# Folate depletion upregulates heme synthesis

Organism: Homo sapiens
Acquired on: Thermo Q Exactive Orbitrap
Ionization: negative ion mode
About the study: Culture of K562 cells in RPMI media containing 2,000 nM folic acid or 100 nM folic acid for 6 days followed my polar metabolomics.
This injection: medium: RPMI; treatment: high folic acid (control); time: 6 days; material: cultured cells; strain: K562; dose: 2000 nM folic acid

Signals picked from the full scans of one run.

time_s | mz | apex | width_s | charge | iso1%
534 | 228.999 | 1.3e6 | 13 | 1 | 9
534 | 300.017 | 9.7e5 | 10 | - | -
539 | 155.994 | 1.3e7 | 15 | 1 | 6
540 | 359.062 | 1.6e6 | 13 | 1 | 15
541 | 323.079 | 1.1e7 | 18 | 1 | 11
541 | 322.083 | 3.0e6 | 17 | - | -
541 | 346.056 | 1.5e6 | 11 | 1 | 11
541 | 329.051 | 1.4e6 | 13 | 1 | 15
541 | 367.105 | 1.0e6 | 10 | 1 | 12
541 | 113.024 | 1.0e6 | 26 | 1 | 5
541 | 288.036 | 8.2e5 | 13 | 1 | 13
543 | 89.024 | 1.0e6 | 28 | - | -
545 | 318.077 | 3.2e6 | 14 | 1 | 11
546 | 354.047 | 1.3e6 | 12 | 1 | 16
546 | 343.031 | 8.2e5 | 16 | 1 | 12
547 | 383.100 | 2.7e6 | 9 | 1 | 13
550 | 195.051 | 2.1e7 | 9 | 1 | 6
550 | 662.103 | 1.1e7 | 12 | 1 | 23
550 | 540.053 | 7.8e6 | 12 | 1 | 17
550 | 128.035 | 3.6e6 | 6 | - | -
550 | 339.074 | 3.3e6 | 9 | 1 | 11
550 | 218.067 | 9.2e5 | 11 | - | -
550 | 338.078 | 8.3e5 | 9 | - | -
551 | 245.030 | 2.6e6 | 13 | 1 | 10
551 | 399.095 | 1.1e6 | 8 | 1 | 15
552 | 313.113 | 1.3e6 | 9 | 1 | 12
554 | 145.062 | 1.1e8 | 13 | 1 | 0
554 | 127.051 | 1.1e7 | 13 | 1 | 5
554 | 146.065 | 6.1e6 | 13 | 1 | 2
554 | 167.044 | 2.0e6 | 13 | 1 | 5
556 | 332.062 | 1.2e6 | 19 | 1 | 14
558 | 124.007 | 1.7e6 | 13 | - | -
558 | 118.051 | 8.4e5 | 13 | - | -
558 | 185.997 | 8.2e5 | 11 | - | -
560 | 186.004 | 1.2e8 | 15 | 1 | 7
560 | 114.019 | 7.7e7 | 15 | 1 | 4
560 | 373.016 | 7.4e6 | 12 | 1 | 12
560 | 86.025 | 5.4e6 | 15 | 1 | 3
560 | 394.998 | 3.3e6 | 11 | 1 | 13
560 | 142.014 | 1.6e6 | 13 | 1 | 7
560 | 141.007 | 1.6e6 | 13 | 1 | 5
562 | 131.046 | 1.0e7 | 13 | 1 | 5
562 | 113.036 | 1.8e6 | 13 | - | -
571 | 613.162 | 2.0e6 | 8 | 1 | 26
571 | 328.058 | 2.0e6 | 13 | - | -
571 | 635.145 | 1.3e6 | 11 | 1 | 22
571 | 359.062 | 1.1e6 | 12 | 1 | 17
572 | 306.076 | 1.7e8 | 13 | 1 | 11
572 | 272.088 | 2.3e6 | 12 | - | -
572 | 493.088 | 2.0e6 | 13 | 1 | 19
573 | 152.534 | 4.1e6 | 13 | - | -
573 | 288.066 | 8.4e5 | 12 | 1 | 17
574 | 476.098 | 2.2e6 | 12 | 1 | 16
575 | 157.014 | 8.6e5 | 15 | - | -
579 | 318.046 | 5.7e6 | 12 | 1 | 14
579 | 102.056 | 1.3e7 | 9 | - | -
579 | 78.959 | 1.5e6 | 8 | - | -
579 | 110.985 | 1.1e6 | 11 | - | -
579 | 279.053 | 1.1e6 | 9 | 1 | 12
581 | 416.083 | 1.1e6 | 13 | 1 | 22
582 | 203.020 | 4.7e6 | 17 | 1 | 8
582 | 104.035 | 2.1e6 | 15 | - | -
582 | 74.025 | 1.1e6 | 13 | - | -
583 | 315.081 | 1.3e6 | 10 | 1 | 11
584 | 146.046 | 1.7e8 | 13 | 1 | 6
584 | 174.041 | 1.4e8 | 13 | 1 | 6
584 | 128.035 | 2.7e7 | 13 | 1 | 5
584 | 214.048 | 1.6e7 | 13 | 1 | 5
584 | 96.969 | 1.4e7 | 11 | - | -
584 | 130.051 | 8.8e6 | 13 | 1 | 5
584 | 329.112 | 3.2e6 | 10 | 1 | 11
584 | 168.028 | 1.7e6 | 13 | 1 | 7
584 | 156.030 | 1.4e6 | 13 | 1 | 7
584 | 152.012 | 8.8e5 | 15 | - | -
586 | 182.059 | 1.3e7 | 15 | 1 | 5
586 | 244.059 | 8.1e6 | 14 | 1 | 7
586 | 78.959 | 1.9e6 | 11 | - | -
586 | 122.985 | 1.3e6 | 15 | - | -
586 | 280.035 | 1.0e6 | 10 | - | -
586 | 174.033 | 8.6e5 | 11 | - | -
588 | 408.078 | 6.8e6 | 19 | 1 | 17
592 | 297.036 | 6.7e6 | 13 | 1 | 12
592 | 199.025 | 3.2e6 | 21 | 1 | 8
592 | 94.981 | 2.5e6 | 9 | - | -
592 | 197.009 | 1.5e6 | 24 | 1 | 8
593 | 267.072 | 1.0e6 | 15 | 1 | 11
594 | 132.030 | 5.4e7 | 13 | 1 | 4
594 | 287.049 | 8.9e5 | 9 | 1 | 8
594 | 154.012 | 8.1e5 | 13 | - | -
597 | 171.006 | 8.6e6 | 11 | 1 | 4
597 | 201.004 | 2.0e6 | 13 | 1 | 8
599 | 304.067 | 1.5e7 | 11 | 1 | 12
599 | 278.051 | 3.5e6 | 13 | - | -
599 | 212.020 | 1.2e6 | 15 | 1 | 8
599 | 234.062 | 8.4e5 | 12 | 1 | 7
599 | 267.014 | 8.1e5 | 55 | - | -
601 | 426.022 | 5.4e6 | 13 | 1 | 10
601 | 88.040 | 2.4e6 | 17 | 1 | 4
601 | 160.025 | 2.3e6 | 11 | 1 | 7
601 | 337.106 | 9.0e5 | 8 | 1 | 11
604 | 337.055 | 5.4e6 | 12 | 1 | 9
605 | 164.056 | 1.3e7 | 17 | 1 | 6
606 | 298.069 | 8.5e5 | 10 | 1 | 9
607 | 147.030 | 1.2e7 | 15 | 1 | 6
607 | 115.003 | 3.2e6 | 17 | 1 | 6
607 | 71.014 | 2.3e6 | 15 | 1 | 4
607 | 87.009 | 1.7e6 | 13 | 1 | 3
607 | 175.025 | 1.3e6 | 17 | 1 | 7
607 | 129.019 | 1.3e6 | 24 | 1 | 6
607 | 158.993 | 1.2e6 | 15 | 1 | 5
607 | 313.044 | 8.8e5 | 11 | - | -
609 | 606.074 | 2.6e7 | 12 | 1 | 19
610 | 191.020 | 4.2e6 | 15 | 1 | 7
610 | 302.533 | 3.9e6 | 13 | 2 | 21
610 | 94.980 | 2.7e6 | 67 | - | -
610 | 117.019 | 1.3e6 | 13 | 1 | 5
610 | 89.024 | 1.2e6 | 15 | 1 | 3
612 | 613.141 | 1.5e6 | 13 | 1 | 20
612 | 361.018 | 1.2e6 | 10 | 1 | 9
612 | 240.051 | 1.1e6 | 14 | 1 | 11
614 | 168.991 | 4.6e6 | 11 | 1 | 4
614 | 338.989 | 1.7e6 | 8 | 1 | 8
614 | 100.004 | 1.6e6 | 11 | 1 | 3
614 | 143.994 | 9.0e5 | 11 | 1 | 5
615 | 346.018 | 1.1e6 | 8 | 1 | 11
616 | 99.009 | 1.3e6 | 13 | 1 | 5
616 | 142.014 | 8.6e5 | 13 | - | -
620 | 231.051 | 3.9e6 | 12 | 1 | 10
627 | 229.012 | 1.4e6 | 20 | - | -
627 | 227.997 | 1.0e6 | 15 | 1 | 13
627 | 239.016 | 8.9e5 | 10 | 1 | 7
633 | 304.067 | 6.3e6 | 10 | 1 | 11
633 | 105.019 | 1.7e6 | 7 | - | -
633 | 320.062 | 1.4e6 | 17 | - | -
633 | 185.020 | 1.0e6 | 15 | 1 | 7
633 | 188.020 | 9.2e5 | 17 | 1 | 8
636 | 103.004 | 1.2e6 | 11 | 1 | 4
636 | 283.009 | 8.5e5 | 18 | 1 | 14
636 | 242.030 | 8.1e5 | 10 | 1 | 10
639 | 259.022 | 4.4e6 | 21 | 1 | 7
642 | 206.030 | 4.3e6 | 15 | 1 | 6
642 | 174.004 | 3.3e6 | 13 | 1 | 6
642 | 130.014 | 2.7e6 | 13 | 1 | 5
642 | 112.004 | 2.4e6 | 13 | 1 | 4
642 | 102.020 | 1.9e6 | 13 | 1 | 3
643 | 333.059 | 2.1e6 | 14 | 1 | 10
644 | 133.014 | 4.3e7 | 13 | 1 | 4
645 | 392.028 | 2.9e6 | 13 | 1 | 13
646 | 363.001 | 8.7e6 | 11 | 1 | 13
646 | 319.011 | 7.5e6 | 10 | 1 | 10
646 | 115.003 | 4.9e6 | 13 | 1 | 4
646 | 177.004 | 4.9e6 | 19 | 1 | 5
646 | 86.025 | 3.0e6 | 11 | 1 | 3
646 | 362.005 | 2.1e6 | 11 | - | -
646 | 348.038 | 1.9e6 | 10 | 1 | 17
646 | 275.021 | 1.8e6 | 8 | 1 | 12
646 | 318.015 | 1.8e6 | 10 | - | -
646 | 221.060 | 1.4e6 | 10 | 1 | 9
646 | 114.019 | 1.0e6 | 13 | - | -
646 | 158.009 | 8.2e5 | 13 | - | -
649 | 105.019 | 2.4e7 | 19 | 1 | 3
649 | 96.969 | 3.4e6 | 24 | - | -
649 | 321.027 | 1.2e6 | 19 | 1 | 10
649 | 244.046 | 8.1e5 | 13 | 1 | 8
650 | 343.031 | 2.3e6 | 13 | 1 | 17
650 | 321.063 | 8.8e5 | 9 | 1 | 11
651 | 365.053 | 9.0e6 | 8 | 1 | 12
651 | 364.057 | 2.3e6 | 8 | - | -
651 | 198.004 | 9.0e5 | 13 | 1 | 10
652 | 289.033 | 1.9e6 | 12 | 1 | 8
653 | 179.056 | 4.2e7 | 13 | 1 | 7
653 | 161.045 | 3.1e6 | 13 | 1 | 8
653 | 321.046 | 2.4e6 | 10 | 1 | 13
653 | 336.057 | 8.8e5 | 9 | 1 | 12
654 | 269.030 | 1.0e6 | 13 | - | -
655 | 393.011 | 3.0e6 | 32 | - | -
655 | 217.035 | 2.7e6 | 13 | 1 | 10
655 | 395.064 | 2.0e6 | 7 | 1 | 11
655 | 75.009 | 1.1e6 | 9 | - | -
655 | 708.024 | 8.6e5 | 13 | 1 | 32
655 | 392.015 | 8.2e5 | 24 | - | -
656 | 392.903 | 8.3e5 | 14 | 1 | 21
657 | 505.988 | 5.8e7 | 14 | 1 | 11
657 | 527.956 | 1.2e7 | 14 | 1 | 23
657 | 263.475 | 7.3e6 | 14 | 2 | 23
657 | 516.972 | 2.7e6 | 10 | 2 | 39
657 | 264.473 | 1.1e6 | 14 | - | -
657 | 543.934 | 8.3e5 | 11 | 1 | 13
658 | 426.022 | 5.7e6 | 14 | 1 | 12
658 | 285.049 | 3.6e6 | 13 | 1 | 8
659 | 134.047 | 1.2e6 | 15 | - | -
662 | 207.014 | 1.6e7 | 19 | 1 | 6
662 | 184.001 | 1.7e6 | 13 | 1 | 3
662 | 456.992 | 1.2e6 | 13 | 1 | 22
662 | 282.020 | 1.0e6 | 12 | 2 | 18
662 | 78.959 | 1.0e6 | 19 | - | -
663 | 565.048 | 1.3e7 | 14 | 1 | 16
664 | 135.030 | 7.1e7 | 19 | 1 | 5
664 | 402.995 | 1.7e6 | 14 | 1 | 11
664 | 319.043 | 1.1e6 | 18 | - | -
